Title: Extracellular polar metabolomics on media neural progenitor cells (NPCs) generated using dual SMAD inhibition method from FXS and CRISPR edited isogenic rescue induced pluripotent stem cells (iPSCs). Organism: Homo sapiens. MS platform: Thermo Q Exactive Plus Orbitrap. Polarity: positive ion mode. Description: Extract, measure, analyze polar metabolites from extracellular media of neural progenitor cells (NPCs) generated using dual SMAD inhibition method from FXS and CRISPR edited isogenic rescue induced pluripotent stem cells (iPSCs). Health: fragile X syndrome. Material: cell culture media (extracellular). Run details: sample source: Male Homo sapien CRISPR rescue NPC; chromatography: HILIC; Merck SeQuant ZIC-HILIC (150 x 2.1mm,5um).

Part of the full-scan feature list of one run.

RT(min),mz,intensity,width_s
11.29,185.165,5.2e4,14
11.29,147.149,5.1e4,27
11.29,200.139,4.5e4,9
11.29,201.160,4.4e4,7
11.29,116.118,3.5e4,26
11.31,203.175,4.7e5,55
11.31,193.154,1.1e5,114
11.31,118.092,8.7e4,22
11.31,127.106,4.5e4,19
11.31,304.186,4.5e4,30
11.31,208.108,4.2e4,40
11.31,130.106,3.9e4,19
11.34,178.072,6.0e4,29
11.34,132.089,4.7e4,14
11.34,140.021,3.4e4,12
11.36,292.186,4.2e4,19
11.36,149.082,3.6e4,13
11.36,168.102,3.0e4,12
11.39,203.223,5.9e4,30
11.39,122.086,3.8e4,36
11.39,186.112,3.4e4,9
11.41,133.101,3.5e4,9
11.43,162.112,4.8e5,36
11.43,118.091,1.1e5,150
11.43,210.112,6.6e4,101
11.43,204.179,5.8e4,49
11.43,174.160,5.5e4,45
11.43,268.119,5.3e4,14
11.43,275.091,3.6e4,14
11.46,131.085,3.0e5,250
11.46,157.108,2.8e5,25
11.46,94.045,6.3e4,104
11.46,178.086,5.1e4,75
11.46,97.040,4.9e4,56
11.46,160.116,3.8e4,12
11.48,174.112,4.7e4,58
11.48,87.056,4.7e4,78
11.51,133.097,4.5e5,26
11.51,207.017,4.1e4,22
11.51,255.155,4.0e4,25
11.53,70.066,5.3e5,110
11.53,155.982,7.2e4,78
11.53,127.106,4.6e4,12
11.53,223.107,4.2e4,16
11.53,206.067,4.1e4,19
11.53,196.097,3.6e4,14
11.53,177.095,3.0e4,12
11.56,250.093,2.5e5,77
11.56,91.055,9.4e4,38
11.56,137.984,6.9e4,77
11.56,171.076,6.1e4,139
11.56,215.102,4.8e4,33
11.56,309.129,3.9e4,22
11.58,87.044,4.6e4,67
11.58,365.206,4.5e4,55
11.58,147.068,3.5e4,13
11.60,105.106,9.7e4,29
11.60,168.149,5.0e4,30
11.60,150.091,4.4e4,25
11.60,178.035,4.2e4,16
11.60,275.090,3.8e4,22
11.63,126.103,4.8e5,12
11.63,222.123,4.5e4,35
11.63,326.228,3.6e4,19
11.65,181.031,1.0e5,84
11.65,189.134,8.4e4,20
11.65,186.076,3.8e4,12
11.65,475.956,3.4e4,22
11.68,118.083,8.5e4,22
11.70,118.082,1.1e5,30
11.70,105.099,1.0e5,39
11.70,185.165,4.1e4,27
11.72,122.006,1.3e5,80
11.72,120.972,4.9e4,69
11.72,186.944,4.5e4,39
11.72,248.112,4.0e4,29
11.72,105.066,3.7e4,19
11.75,191.139,1.1e5,36
11.75,128.090,5.3e4,133
11.75,148.087,5.2e4,52
11.75,161.071,4.6e4,46
11.75,118.092,4.6e4,17
11.75,163.098,4.3e4,16
11.75,184.144,4.1e4,22
11.75,177.066,3.7e4,17
11.77,126.103,4.5e5,17
11.77,128.953,1.8e5,74
11.77,452.880,9.0e4,72
11.77,133.079,4.6e4,17
11.77,173.201,3.8e4,12
11.77,168.098,3.7e4,14
11.77,115.050,3.6e4,16
11.80,148.108,5.1e4,35
11.80,152.082,4.9e4,51
11.80,96.958,4.8e4,74
11.80,213.171,4.7e4,13
11.80,206.129,4.4e4,16
11.80,237.163,4.4e4,67
11.80,157.028,4.2e4,12
11.80,165.070,4.2e4,45
